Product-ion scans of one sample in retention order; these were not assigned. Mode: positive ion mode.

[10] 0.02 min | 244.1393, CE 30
[
64.9149 2.5
76.0099 2.6
101.0086 15.4
101.9502 3.7
119.0192 84.0
119.9612 3.7
124.0244 6.2
137.0293 35.1
142.0348 57.3
157.0714 2.9
160.0451 13.2
161.0295 5.9
161.0447 2.8
161.0658 100.0
179.0399 6.7
179.0763 38.6
179.9780 2.6
184.0816 6.3
202.9188 2.5
]

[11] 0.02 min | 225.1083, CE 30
[
101.0087 19.3
101.9504 2.3
119.0191 66.9
124.0245 8.7
137.0297 18.4
142.0349 100.0
160.0455 21.9
161.0450 2.7
161.0658 32.5
165.0510 5.4
179.0762 21.3
184.0825 3.9
]

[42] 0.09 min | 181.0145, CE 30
[
56.9658 2.7
98.9758 100.0
105.0415 2.0
116.9730 15.7
116.9861 64.2
121.1013 3.4
123.0807 2.9
126.8685 2.2
134.9964 24.3
139.9879 5.9
139.9996 2.3
140.1045 3.4
140.9913 10.9
158.0121 4.5
]

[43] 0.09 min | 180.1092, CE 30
[
59.0613 100.0
92.1027 46.5
]

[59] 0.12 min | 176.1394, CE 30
[
98.9756 34.8
116.9721 100.0
118.0861 82.3
131.9956 27.6
151.0335 22.6
176.1434 69.1
]

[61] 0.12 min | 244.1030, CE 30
[
58.0602 3.8
62.0231 3.0
85.1118 3.9
92.1052 4.4
101.0090 29.5
101.9501 3.8
119.0191 99.1
124.0244 11.2
128.9862 3.7
137.0294 32.5
142.0349 71.2
143.0554 4.2
143.9429 4.2
160.0452 17.3
161.0301 5.1
161.0656 100.0
161.8094 3.9
179.0396 9.3
179.0762 57.5
184.0819 12.8
]

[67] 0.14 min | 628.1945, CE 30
[
204.1754 100.0
278.8260 80.9
279.2255 64.1
284.9140 83.2
333.3639 79.4
427.7778 81.0
429.1363 80.0
588.5366 78.8
622.0479 83.4
]

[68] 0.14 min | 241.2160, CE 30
[
69.0706 3.2
81.0705 3.2
85.1024 2.8
98.9758 100.0
114.9830 8.0
116.9861 57.8
134.9962 20.1
135.0328 4.2
135.9567 4.6
140.0017 14.2
153.0065 4.5
153.9663 5.0
158.0127 21.1
158.9733 15.3
176.9831 31.7
177.0433 4.7
241.2177 3.7
]

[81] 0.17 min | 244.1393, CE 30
[
81.8803 3.7
101.0090 22.5
101.9504 6.6
118.8962 4.0
119.0191 100.0
124.0246 6.9
137.0299 24.3
142.0349 62.5
143.0551 4.7
160.0457 12.4
161.0659 89.6
179.0761 42.5
179.9781 3.7
184.0817 7.7
]

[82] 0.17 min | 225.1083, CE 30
[
60.9321 1.8
92.1040 3.8
101.0087 23.6
119.0191 61.6
124.0247 17.0
137.0296 15.8
142.0349 100.0
160.0453 24.7
161.0657 44.1
165.0506 2.7
175.0991 2.2
179.0410 3.0
179.0761 23.9
184.0818 2.8
]

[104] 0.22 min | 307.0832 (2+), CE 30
[
50.9751 7.8
52.0628 6.9
53.3545 7.6
53.4613 7.8
55.7117 7.0
62.1020 8.8
74.9523 8.3
76.0397 20.9
82.9615 9.4
84.0450 100.0
88.9796 8.3
97.0288 21.4
104.9947 8.3
108.0235 9.4
129.6735 10.2
130.0502 76.9
145.0612 9.3
148.0599 13.4
162.0213 10.1
177.0335 19.9
179.0485 15.1
231.0444 20.1
235.0196 16.6
243.0429 11.2
257.0759 14.3
289.0056 17.0
444.8748 11.1
562.4128 9.4
]

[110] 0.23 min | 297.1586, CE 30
[
59.0612 100.0
239.1056 30.0
]

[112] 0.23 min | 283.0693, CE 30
[
152.9593 0.6
239.0432 0.5
283.0694 100.0
]

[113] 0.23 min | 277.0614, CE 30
[
112.8961 0.6
277.0615 100.0
]

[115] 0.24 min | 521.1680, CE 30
[
261.0876 6.7
283.0696 100.0
299.0440 1.5
]

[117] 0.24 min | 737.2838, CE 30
[
261.0876 100.0
299.0438 2.8
499.1859 2.0
]

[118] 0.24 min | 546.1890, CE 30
[
78.0843 17.2
80.9485 28.9
92.1023 46.1
107.8885 16.7
112.8960 70.6
114.8932 48.5
189.0842 16.5
239.1042 39.4
283.0703 32.6
284.0726 39.4
285.0701 27.4
299.0436 100.0
374.6737 19.0
]

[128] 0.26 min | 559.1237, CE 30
[
92.1032 2.2
96.9223 7.4
98.9196 2.7
112.8960 19.4
114.8932 10.6
120.9659 1.1
180.9046 2.2
260.8445 1.1
260.9281 1.0
283.0693 5.9
299.0435 100.0
301.0408 2.7
559.1247 1.8
]

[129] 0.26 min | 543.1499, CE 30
[
57.0343 1.0
80.9807 1.0
83.9290 1.2
96.9223 10.3
98.9194 5.5
104.9928 1.4
112.8962 8.1
114.8934 3.6
120.9666 2.8
260.8445 1.6
260.9259 1.6
267.3069 1.1
283.0370 1.8
283.0695 100.0
299.0422 2.4
315.0166 1.5
339.0648 1.2
543.1488 3.2
]

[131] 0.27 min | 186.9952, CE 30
[
104.9926 100.0
112.8959 7.3
]

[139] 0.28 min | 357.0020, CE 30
[
98.9193 1.2
180.9037 2.8
192.9981 1.4
283.0695 12.6
299.0435 100.0
]

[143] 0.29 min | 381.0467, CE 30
[
283.0692 3.2
299.0435 100.0
]

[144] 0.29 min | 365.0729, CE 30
[
283.0695 100.0
]

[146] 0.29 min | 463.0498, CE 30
[
98.9192 1.8
112.8958 1.4
114.8933 1.0
283.0697 4.3
299.0435 100.0
315.0171 1.7
]

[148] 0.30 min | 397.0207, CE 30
[
112.8960 1.5
114.8933 3.7
299.0435 100.0
315.0173 35.6
]

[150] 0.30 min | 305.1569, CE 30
[
73.9308 1.5
80.9484 4.7
82.0200 1.6
82.9455 2.4
92.1019 3.1
96.0164 1.6
104.9926 3.8
112.8961 9.9
114.8933 2.6
124.9378 1.7
140.9365 6.2
186.9120 5.6
207.0139 4.3
222.9890 4.3
264.0875 4.3
305.1568 100.0
]

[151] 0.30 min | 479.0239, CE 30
[
92.1032 1.3
98.9192 1.4
112.8960 3.5
114.8934 8.0
116.8911 1.2
150.9769 2.0
180.9030 1.1
299.0434 100.0
315.0174 71.5
]

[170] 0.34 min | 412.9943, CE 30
[
71.9263 1.9
112.8953 3.2
191.0403 3.3
256.0440 2.3
314.9797 4.2
315.0174 100.0
315.0451 2.2
404.0374 2.3
]

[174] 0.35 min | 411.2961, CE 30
[
58.0659 2.1
92.1042 1.1
104.9926 2.0
239.9524 1.1
241.1543 2.7
352.1773 2.3
352.2226 100.0
411.2951 1.7
]

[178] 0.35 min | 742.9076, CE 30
[
74.9847 13.9
136.9403 100.0
140.1554 13.1
218.9428 47.3
299.0415 20.9
300.9469 18.4
315.0169 15.8
488.9051 17.9
633.5820 15.8
]

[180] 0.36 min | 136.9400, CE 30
[
57.9587 46.8
92.1013 100.0
95.0858 75.4
101.0779 56.3
136.9406 95.8
]

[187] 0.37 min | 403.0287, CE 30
[
92.1041 12.8
96.9220 7.7
190.2240 6.7
196.8777 19.3
212.8513 11.8
250.9387 7.5
283.0698 100.0
]

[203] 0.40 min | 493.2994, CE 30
[
59.9838 6.7
282.6858 9.9
352.2226 100.0
403.3492 8.5
]

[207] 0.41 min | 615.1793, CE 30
[
115.9879 1.1
329.2693 1.2
424.8956 1.1
535.8872 1.3
556.1647 14.5
612.2177 1.2
615.1793 100.0
]

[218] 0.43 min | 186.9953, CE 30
[
92.1048 1.3
98.9847 2.8
104.9927 100.0
140.9948 2.6
]

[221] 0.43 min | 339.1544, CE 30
[
62.9826 100.0
92.1018 9.5
127.8694 6.6
262.9867 6.7
269.3357 7.0
339.1541 48.1
]

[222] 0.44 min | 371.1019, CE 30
[
59.0612 22.8
91.0578 33.3
94.9301 100.0
180.9043 38.6
274.9613 21.8
285.0084 39.9
371.1043 31.2
]

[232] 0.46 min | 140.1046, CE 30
[
63.0879 6.2
74.0972 77.4
90.1019 7.8
92.1030 11.9
98.9756 100.0
98.9847 37.8
111.0656 25.4
114.0891 10.0
116.9722 49.1
116.9857 48.9
134.9964 24.2
140.1052 32.3
]

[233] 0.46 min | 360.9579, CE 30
[
62.0070 61.8
70.0387 76.5
92.1045 100.0
150.1317 74.6
155.8651 70.2
196.8788 86.6
218.8594 74.5
296.8806 76.7
]

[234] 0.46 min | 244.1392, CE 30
[
92.1021 10.0
92.1071 6.1
101.0089 32.2
102.0910 5.3
119.0191 73.1
124.0244 14.8
137.0296 32.1
142.0347 56.2
160.0455 19.6
161.0657 100.0
179.0760 56.4
]

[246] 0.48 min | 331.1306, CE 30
[
92.1019 100.0
217.0833 64.1
238.9685 82.7
249.0708 78.5
]

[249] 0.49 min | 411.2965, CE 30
[
87.0192 3.0
92.1031 7.3
345.9129 3.7
352.2226 100.0
]

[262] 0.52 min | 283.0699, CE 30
[
59.0610 8.1
89.0603 6.7
89.9533 3.9
119.0491 8.3
223.0639 3.4
283.0699 100.0
]

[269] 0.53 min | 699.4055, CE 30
[
55.6923 72.5
59.6444 81.6
84.9669 81.7
108.2408 87.9
110.7866 89.6
114.6197 90.6
162.7899 83.5
197.7477 91.4
247.5798 85.6
345.2033 98.4
536.7042 100.0
]

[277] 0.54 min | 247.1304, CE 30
[
82.9455 19.3
92.1040 25.5
104.9929 100.0
111.8645 18.2
164.9305 30.2
188.0707 37.3
188.1874 19.8
196.0198 26.1
243.0056 21.1
247.1309 27.6
]

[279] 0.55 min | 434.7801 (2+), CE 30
[
62.0803 12.3
66.9200 11.5
84.0812 16.2
88.1121 11.4
92.1048 15.3
102.0917 100.0
123.1168 39.7
147.6633 13.9
199.0011 12.7
202.1075 56.7
299.5640 15.0
334.7264 58.6
434.7784 40.1
485.2840 25.7
632.7097 15.0
835.6272 21.4
]

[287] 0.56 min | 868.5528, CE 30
[
63.9748 37.5
92.1032 100.0
102.0919 42.0
119.8753 39.6
379.0500 47.8
451.5058 49.5
492.7533 52.0
868.5406 67.8
]

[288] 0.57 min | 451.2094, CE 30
[
73.0031 58.2
92.1053 100.0
216.2055 69.7
233.1690 79.1
381.3299 69.7
]

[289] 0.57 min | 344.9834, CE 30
[
50.0120 14.8
52.9434 17.2
73.0458 17.8
94.9303 29.6
104.9926 100.0
262.9805 29.4
268.0718 20.4
284.7442 19.3
300.3013 18.2
]

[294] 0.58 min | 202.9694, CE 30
[
65.0184 6.8
75.0514 6.0
101.0088 17.0
119.0192 100.0
120.9662 36.8
137.0295 31.6
139.1597 7.4
161.0665 10.8
179.0759 15.7
]

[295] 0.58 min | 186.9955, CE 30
[
98.9845 6.3
104.9927 100.0
106.9510 2.0
140.9946 4.4
]

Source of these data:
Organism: Homo sapiens
MS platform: Thermo Q Exactive Orbitrap
Method: lipidomics, positive mode
Extract: MeOH:MeCN:H2O (5:3:2)
Material: cultured CD34+-derived reticulocytes
Dataset: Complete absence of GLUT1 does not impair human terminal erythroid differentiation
